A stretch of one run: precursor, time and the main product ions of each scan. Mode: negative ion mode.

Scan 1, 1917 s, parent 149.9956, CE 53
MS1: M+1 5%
5-20%: m/z 126.0890
>20%: m/z 91.9921 / 106.0058 / 149.9959

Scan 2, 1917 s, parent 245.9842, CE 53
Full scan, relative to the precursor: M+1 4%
>20%: m/z 61.9883

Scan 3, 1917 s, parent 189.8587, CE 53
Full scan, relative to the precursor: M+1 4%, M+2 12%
<5%: m/z 61.9436
5-20%: m/z 79.0784 / 91.9910 / 189.8601
>20%: m/z 61.9884 / 143.8662 / 161.8767

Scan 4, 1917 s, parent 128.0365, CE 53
>20%: m/z 50.6915 / 56.7930 / 59.1473 / 67.5496 / 75.1881 / 91.9880 / 91.9932 / 128.0371

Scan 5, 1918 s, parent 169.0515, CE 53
>20%: m/z 50.5965 / 59.5880 / 70.4031 / 84.8897 / 88.3209

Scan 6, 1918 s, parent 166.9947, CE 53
5-20%: m/z 55.9157 / 122.1423
>20%: m/z 68.9958

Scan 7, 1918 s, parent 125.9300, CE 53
5-20%: m/z 52.6568 / 56.6709 / 58.5604 / 73.5023 / 76.1790
>20%: m/z 65.9986 / 67.7260 / 91.9908 / 125.9303

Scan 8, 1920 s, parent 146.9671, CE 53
>20%: m/z 61.9883

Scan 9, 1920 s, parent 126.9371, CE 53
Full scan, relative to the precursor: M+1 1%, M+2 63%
5-20%: m/z 72.9931 / 91.9895
>20%: m/z 82.9466

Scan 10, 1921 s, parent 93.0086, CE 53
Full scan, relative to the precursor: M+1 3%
5-20%: m/z 63.8953
>20%: m/z 64.0067 / 65.0144 / 93.0101

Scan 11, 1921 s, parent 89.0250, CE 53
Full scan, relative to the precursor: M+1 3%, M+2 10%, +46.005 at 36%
5-20%: m/z 54.1664 / 83.7302
>20%: m/z 89.0251

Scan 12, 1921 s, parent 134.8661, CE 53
5-20%: m/z 58.9504 / 65.0145 / 91.9902 / 118.0563 / 126.1641
>20%: m/z 92.0262 / 134.8666

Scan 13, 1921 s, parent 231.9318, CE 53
<5%: m/z 113.0210
5-20%: m/z 91.9933 / 99.9270 / 227.9163
>20%: m/z 61.9883

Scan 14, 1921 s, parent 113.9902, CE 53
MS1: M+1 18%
>20%: m/z 63.7903 / 68.9959 / 69.4573 / 69.9994 / 72.1547 / 84.2539 / 86.6980 / 92.5935

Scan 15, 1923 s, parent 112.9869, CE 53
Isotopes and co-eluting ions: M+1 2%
>20%: m/z 68.9958

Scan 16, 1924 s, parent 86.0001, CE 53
<5%: m/z 50.5713 / 83.1172
>20%: m/z 86.0001

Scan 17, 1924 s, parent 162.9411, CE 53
>20%: m/z 61.9883

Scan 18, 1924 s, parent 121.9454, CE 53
>20%: m/z 61.9884

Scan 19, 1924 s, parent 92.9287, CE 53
5-20%: m/z 58.9420 / 67.9181
>20%: m/z 64.0067 / 65.0144 / 65.9986 / 92.9289

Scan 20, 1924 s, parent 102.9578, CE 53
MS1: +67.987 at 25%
>20%: m/z 60.0759 / 61.9255 / 61.9883 / 63.9976 / 91.9917

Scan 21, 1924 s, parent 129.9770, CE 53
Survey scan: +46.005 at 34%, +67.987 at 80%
5-20%: m/z 65.3615 / 66.4665 / 80.6312
>20%: m/z 61.9883

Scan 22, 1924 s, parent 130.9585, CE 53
>20%: m/z 56.9216 / 65.0485 / 86.9408 / 89.1177 / 91.9922

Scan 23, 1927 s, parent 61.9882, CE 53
>20%: m/z 61.9883

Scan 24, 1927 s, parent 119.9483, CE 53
>20%: m/z 61.9883

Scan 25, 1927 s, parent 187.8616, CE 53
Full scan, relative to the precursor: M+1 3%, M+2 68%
5-20%: m/z 187.8615
>20%: m/z 61.9883 / 141.8695 / 159.8799

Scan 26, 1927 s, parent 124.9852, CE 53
5-20%: m/z 96.9610
>20%: m/z 61.9883

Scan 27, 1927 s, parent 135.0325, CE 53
>20%: m/z 65.0146 / 91.9888 / 91.9941 / 92.0262 / 96.9138 / 120.0002 / 126.9891 / 135.0328

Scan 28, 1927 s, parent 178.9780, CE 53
5-20%: m/z 61.9073 / 87.9370 / 107.0563
>20%: m/z 84.9913

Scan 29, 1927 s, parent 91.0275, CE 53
>20%: m/z 65.3975

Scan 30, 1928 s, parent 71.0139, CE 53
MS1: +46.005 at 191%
5-20%: m/z 51.8164 / 53.0032
>20%: m/z 71.0140

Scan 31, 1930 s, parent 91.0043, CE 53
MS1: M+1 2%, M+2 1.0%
>20%: m/z 51.3358 / 61.9648 / 65.4905 / 67.0309 / 69.4048 / 75.3569

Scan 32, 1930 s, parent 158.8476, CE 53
>20%: m/z 56.9547 / 61.9888 / 69.9804 / 72.9395 / 91.9890 / 91.9939 / 148.0901

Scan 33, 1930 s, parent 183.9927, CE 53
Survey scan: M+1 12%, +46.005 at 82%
<5%: m/z 91.9920
5-20%: m/z 112.9865
>20%: m/z 68.9958 / 69.9991 / 113.9903

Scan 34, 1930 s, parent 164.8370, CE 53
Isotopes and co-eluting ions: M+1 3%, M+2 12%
5-20%: m/z 56.2205 / 106.0248
>20%: m/z 61.9883 / 97.8084 / 164.8373

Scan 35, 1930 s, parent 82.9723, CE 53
>20%: m/z 53.2997 / 69.1847 / 80.4254

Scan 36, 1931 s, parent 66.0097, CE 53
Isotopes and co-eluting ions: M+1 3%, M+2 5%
<5%: m/z 52.1961
>20%: m/z 66.0098

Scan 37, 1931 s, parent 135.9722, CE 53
5-20%: m/z 80.9659 / 91.9930 / 108.1259 / 126.9333 / 135.9724
>20%: m/z 61.9883

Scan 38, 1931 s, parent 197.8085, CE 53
5-20%: m/z 67.9759 / 94.0441 / 197.8090
>20%: m/z 61.9883 / 68.9959 / 91.9902 / 162.8413

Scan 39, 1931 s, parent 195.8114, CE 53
>20%: m/z 61.9885 / 68.9548 / 70.8944 / 91.9906 / 157.2056 / 160.8438

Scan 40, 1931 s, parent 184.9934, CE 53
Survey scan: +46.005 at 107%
5-20%: m/z 50.0153 / 92.9963 / 162.2118
>20%: m/z 68.9958 / 91.9915 / 114.9911

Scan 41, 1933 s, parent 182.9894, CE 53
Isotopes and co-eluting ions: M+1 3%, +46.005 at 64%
>20%: m/z 68.9958 / 112.9870

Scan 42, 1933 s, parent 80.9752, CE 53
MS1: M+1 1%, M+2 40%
>20%: m/z 62.1092 / 70.9255 / 78.7485

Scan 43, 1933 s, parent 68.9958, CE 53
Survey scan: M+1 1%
>20%: m/z 50.9486 / 51.8565 / 63.9472

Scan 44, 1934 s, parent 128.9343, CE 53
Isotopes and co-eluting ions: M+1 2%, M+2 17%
5-20%: m/z 53.9725 / 79.5969 / 91.9894
>20%: m/z 84.9438

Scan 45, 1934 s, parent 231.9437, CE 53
<5%: m/z 127.1135 / 128.1450 / 163.0849
5-20%: m/z 99.9266 / 146.9669
>20%: m/z 61.9883

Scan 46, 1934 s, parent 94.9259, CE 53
>20%: m/z 53.1665 / 65.3760 / 86.7104 / 91.9908 / 94.9261

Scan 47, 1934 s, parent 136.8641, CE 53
5-20%: m/z 60.8901 / 80.9657 / 91.9905 / 110.9808
>20%: m/z 65.9986 / 79.9579 / 93.0354 / 136.8640

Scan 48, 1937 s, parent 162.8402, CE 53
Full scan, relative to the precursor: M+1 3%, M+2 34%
>20%: m/z 61.9883 / 162.8403

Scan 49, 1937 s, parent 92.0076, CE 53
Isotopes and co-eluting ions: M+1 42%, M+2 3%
>20%: m/z 57.0071 / 57.0591 / 57.8932 / 66.0075 / 66.0541 / 66.9398 / 72.9798 / 86.9279 / 89.0158

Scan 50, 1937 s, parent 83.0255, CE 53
5-20%: m/z 55.0030 / 59.9101 / 60.0364 / 62.9110 / 65.0610 / 68.9083 / 69.0256 / 76.9733 / 80.9602
>20%: m/z 83.0256

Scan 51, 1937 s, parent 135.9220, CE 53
<5%: m/z 79.9934
5-20%: m/z 91.9890 / 91.9940 / 130.8371
>20%: m/z 61.9883

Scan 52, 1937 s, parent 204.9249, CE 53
5-20%: m/z 51.1914 / 55.9483 / 71.2402 / 72.6496 / 83.8457 / 110.4787 / 122.2885
>20%: m/z 61.9883 / 91.9920

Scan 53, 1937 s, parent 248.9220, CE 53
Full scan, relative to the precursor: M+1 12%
5-20%: m/z 91.9890 / 91.9939 / 217.1389
>20%: m/z 61.9885 / 99.9267 / 171.9232

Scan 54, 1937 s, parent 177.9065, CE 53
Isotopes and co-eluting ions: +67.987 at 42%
5-20%: m/z 69.8967 / 69.9688 / 114.1006
>20%: m/z 61.9883 / 91.9913

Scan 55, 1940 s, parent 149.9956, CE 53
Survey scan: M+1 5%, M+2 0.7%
5-20%: m/z 80.8689 / 124.8933
>20%: m/z 91.9886 / 91.9933 / 106.0059 / 149.9960

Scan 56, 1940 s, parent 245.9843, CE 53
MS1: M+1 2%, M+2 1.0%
>20%: m/z 61.9883

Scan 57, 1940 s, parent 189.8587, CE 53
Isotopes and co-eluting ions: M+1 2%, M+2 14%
<5%: m/z 108.0382 / 125.8283 / 141.1053
5-20%: m/z 91.9934 / 189.8598
>20%: m/z 61.9883 / 143.8665 / 161.8775

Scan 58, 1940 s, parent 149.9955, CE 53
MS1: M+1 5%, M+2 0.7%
>20%: m/z 60.5777 / 63.3542 / 64.4130 / 65.3425 / 67.5211 / 69.4865 / 107.7582 / 108.9571

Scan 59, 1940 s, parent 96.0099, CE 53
5-20%: m/z 50.9296
>20%: m/z 50.0033 / 68.0141 / 96.0101

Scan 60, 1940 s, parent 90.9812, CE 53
>20%: m/z 50.8501 / 57.1000 / 61.2363 / 64.3423 / 70.4918 / 72.7991 / 74.5561 / 74.5700 / 77.9281

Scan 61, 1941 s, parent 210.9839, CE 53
>20%: m/z 51.0683 / 68.9855 / 68.9958 / 91.9904 / 96.0366 / 114.8463

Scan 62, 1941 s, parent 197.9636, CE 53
5-20%: m/z 69.9982 / 115.9795 / 189.2222
>20%: m/z 61.9883 / 68.9960 / 91.9907 / 162.8408

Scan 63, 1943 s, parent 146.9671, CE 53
>20%: m/z 61.9883

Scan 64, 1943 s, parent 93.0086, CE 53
5-20%: m/z 70.8977
>20%: m/z 64.0067 / 65.0145 / 65.9985 / 93.0101

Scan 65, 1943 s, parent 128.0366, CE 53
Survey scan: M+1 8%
>20%: m/z 71.9914 / 73.9118 / 91.9918 / 109.1287 / 128.0367

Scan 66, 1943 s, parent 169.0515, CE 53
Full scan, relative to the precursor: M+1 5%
>20%: m/z 54.6260 / 57.2069 / 60.3230 / 61.3125 / 72.9873 / 73.7442 / 83.0145 / 85.0301 / 127.1861 / 137.5120

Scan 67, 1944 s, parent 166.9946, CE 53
5-20%: m/z 115.2815 / 126.7152 / 130.3885
>20%: m/z 68.9958

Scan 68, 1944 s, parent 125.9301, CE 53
>20%: m/z 65.9987 / 72.9881 / 93.9671 / 125.9304

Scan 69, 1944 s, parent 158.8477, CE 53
>20%: m/z 51.9673 / 52.6028 / 58.2274 / 58.5510 / 75.7552 / 89.5823 / 91.4074 / 91.9903 / 95.2256 / 109.8656

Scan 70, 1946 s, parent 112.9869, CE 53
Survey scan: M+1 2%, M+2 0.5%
>20%: m/z 68.9959

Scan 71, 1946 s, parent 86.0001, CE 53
<5%: m/z 52.6984
>20%: m/z 86.0002

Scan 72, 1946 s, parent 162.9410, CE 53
>20%: m/z 61.9884

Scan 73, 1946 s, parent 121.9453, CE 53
>20%: m/z 61.9883

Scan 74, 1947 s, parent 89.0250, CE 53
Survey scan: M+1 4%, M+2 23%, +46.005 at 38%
5-20%: m/z 67.6379
>20%: m/z 89.0251

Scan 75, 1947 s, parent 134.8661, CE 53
5-20%: m/z 65.0145 / 91.9901 / 92.0264 / 99.9270
>20%: m/z 134.8668

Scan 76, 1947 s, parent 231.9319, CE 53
<5%: m/z 213.0743
5-20%: m/z 91.9887 / 99.9269
>20%: m/z 61.9883

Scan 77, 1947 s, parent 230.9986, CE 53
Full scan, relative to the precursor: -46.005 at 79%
5-20%: m/z 83.8916 / 112.9869 / 114.9914 / 185.9499
>20%: m/z 68.9959

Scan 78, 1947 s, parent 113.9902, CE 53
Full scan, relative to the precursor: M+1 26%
>20%: m/z 66.0953 / 68.9958 / 69.9992 / 90.2985

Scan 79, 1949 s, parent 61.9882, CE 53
>20%: m/z 61.9883

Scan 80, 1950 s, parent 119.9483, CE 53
>20%: m/z 61.9883

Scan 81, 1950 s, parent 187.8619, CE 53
5-20%: m/z 187.8620
>20%: m/z 61.9884 / 141.8694 / 159.8798

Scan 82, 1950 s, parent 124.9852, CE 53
5-20%: m/z 96.9611
>20%: m/z 61.9883

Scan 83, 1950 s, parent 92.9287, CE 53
5-20%: m/z 64.0068
>20%: m/z 65.0145 / 65.9986 / 70.9039 / 92.9288

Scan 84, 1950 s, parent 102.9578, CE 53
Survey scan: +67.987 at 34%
>20%: m/z 59.0137 / 59.1416 / 61.9884 / 62.3638 / 77.8125 / 91.9905

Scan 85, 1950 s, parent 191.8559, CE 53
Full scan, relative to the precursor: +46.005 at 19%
5-20%: m/z 78.9342 / 152.1545
>20%: m/z 61.9884 / 91.9902

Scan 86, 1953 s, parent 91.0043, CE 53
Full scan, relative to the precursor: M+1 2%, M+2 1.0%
>20%: m/z 56.4272 / 89.1840

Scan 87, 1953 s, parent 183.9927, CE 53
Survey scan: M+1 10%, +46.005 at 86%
5-20%: m/z 112.9871
>20%: m/z 68.9959 / 69.9993 / 113.9904

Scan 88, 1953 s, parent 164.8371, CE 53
5-20%: m/z 61.2803 / 71.3469 / 78.7622 / 108.3780 / 146.0209
>20%: m/z 61.9886 / 164.8369

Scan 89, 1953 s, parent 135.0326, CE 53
5-20%: m/z 50.0341
>20%: m/z 65.0145 / 80.9100 / 91.9913 / 92.0264 / 99.9273 / 104.1161 / 107.0047 / 135.0328

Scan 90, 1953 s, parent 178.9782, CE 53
5-20%: m/z 64.9236 / 65.0317 / 73.9872
>20%: m/z 84.9915 / 120.1345

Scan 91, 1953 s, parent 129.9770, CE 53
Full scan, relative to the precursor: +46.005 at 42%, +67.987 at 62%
5-20%: m/z 59.8105 / 60.3502 / 61.2929 / 67.6432 / 96.1419
>20%: m/z 61.9884

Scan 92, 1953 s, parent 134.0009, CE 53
>20%: m/z 59.9703 / 90.0106 / 91.9913 / 107.0379 / 117.9967

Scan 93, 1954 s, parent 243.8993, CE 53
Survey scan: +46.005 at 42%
5-20%: m/z 134.8393 / 140.0490
>20%: m/z 61.9883 / 91.9918 / 142.0740 / 238.8730

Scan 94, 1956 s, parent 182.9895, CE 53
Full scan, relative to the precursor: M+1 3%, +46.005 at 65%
>20%: m/z 68.9959 / 112.9871

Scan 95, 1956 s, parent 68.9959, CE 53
>20%: m/z 51.9828

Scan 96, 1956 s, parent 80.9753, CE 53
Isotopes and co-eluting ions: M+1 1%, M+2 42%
>20%: m/z 61.2117 / 63.9510 / 69.0648

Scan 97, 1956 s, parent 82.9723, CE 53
>20%: m/z 79.7365

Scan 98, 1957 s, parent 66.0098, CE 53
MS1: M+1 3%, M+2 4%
>20%: m/z 66.0098

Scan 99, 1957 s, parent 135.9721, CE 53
5-20%: m/z 91.0242 / 91.9898 / 99.9266 / 135.9723
>20%: m/z 61.9883

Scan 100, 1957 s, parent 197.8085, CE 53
5-20%: m/z 52.0661 / 129.0345 / 139.1105 / 197.8086
>20%: m/z 61.9884 / 68.9962 / 91.9930 / 160.8442 / 162.8410

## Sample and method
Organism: Mus musculus
Mass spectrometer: Thermo Q Exactive Orbitrap
Preparation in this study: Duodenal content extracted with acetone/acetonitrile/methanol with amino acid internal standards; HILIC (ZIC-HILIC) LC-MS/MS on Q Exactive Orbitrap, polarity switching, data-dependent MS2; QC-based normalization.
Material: duodenum intestinal content
Time: 4 h after injection
Treatment: vehicle (saline)
This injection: treatment group: Vehicle; chromatography: HILIC; Merck SeQuant ZIC-HILIC (150 x 2.1 mm, 5 µm)
Data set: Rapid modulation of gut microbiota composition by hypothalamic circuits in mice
